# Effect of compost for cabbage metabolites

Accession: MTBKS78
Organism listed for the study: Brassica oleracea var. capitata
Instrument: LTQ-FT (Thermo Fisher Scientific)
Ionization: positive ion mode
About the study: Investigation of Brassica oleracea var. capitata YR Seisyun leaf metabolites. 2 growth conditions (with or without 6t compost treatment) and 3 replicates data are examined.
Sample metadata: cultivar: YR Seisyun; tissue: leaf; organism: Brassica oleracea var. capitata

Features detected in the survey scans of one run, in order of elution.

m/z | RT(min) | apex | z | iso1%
236.180 | 4.81 | 7.7e3 | - | -
154.000 | 4.81 | 7.6e3 | - | -
304.643 | 4.84 | 3.8e4 | - | -
310.002 | 4.84 | 3.1e4 | - | -
810.339 | 4.84 | 2.1e4 | 2 | 81
309.986 | 4.84 | 7.7e3 | - | -
1360.766 | 5.00 | 3.4e4 | 2 | 189
641.272 | 5.00 | 2.8e4 | 1 | 28
380.032 | 5.00 | 2.8e4 | 1 | 22
405.210 | 5.00 | 2.5e4 | 2 | 30
1114.556 | 5.00 | 2.3e4 | 2 | 116
405.461 | 5.00 | 2.1e4 | - | -
154.001 | 5.00 | 2.0e4 | - | -
1123.718 | 5.00 | 1.7e4 | - | -
405.201 | 5.00 | 1.6e4 | - | -
834.410 | 5.00 | 1.6e4 | 2 | 100
612.290 | 5.00 | 1.6e4 | - | -
307.989 | 5.00 | 1.6e4 | - | -
269.948 | 5.00 | 1.5e4 | - | -
1102.635 | 5.00 | 1.5e4 | 1 | 35
313.992 | 5.00 | 1.4e4 | - | -
551.353 | 5.00 | 1.4e4 | - | -
811.902 | 5.00 | 1.3e4 | - | -
305.143 | 5.00 | 1.1e4 | - | -
153.999 | 5.00 | 9.9e3 | - | -
154.999 | 5.00 | 9.7e3 | - | -
818.397 | 5.00 | 8.7e3 | - | -
405.452 | 5.00 | 8.0e3 | - | -
609.220 | 5.00 | 8.0e3 | - | -
550.853 | 5.00 | 7.8e3 | - | -
570.827 | 5.00 | 7.4e3 | - | -
310.002 | 5.06 | 2.7e4 | 1 | 20
235.183 | 5.06 | 2.3e4 | - | -
380.034 | 5.06 | 1.5e4 | 1 | 40
811.902 | 5.17 | 1.0e4 | - | -
309.004 | 5.19 | 4.5e4 | - | -
265.954 | 5.19 | 2.7e4 | - | -
811.401 | 5.19 | 2.5e4 | - | -
1101.617 | 5.19 | 1.1e4 | 1 | 59
377.041 | 5.19 | 9.1e3 | - | -
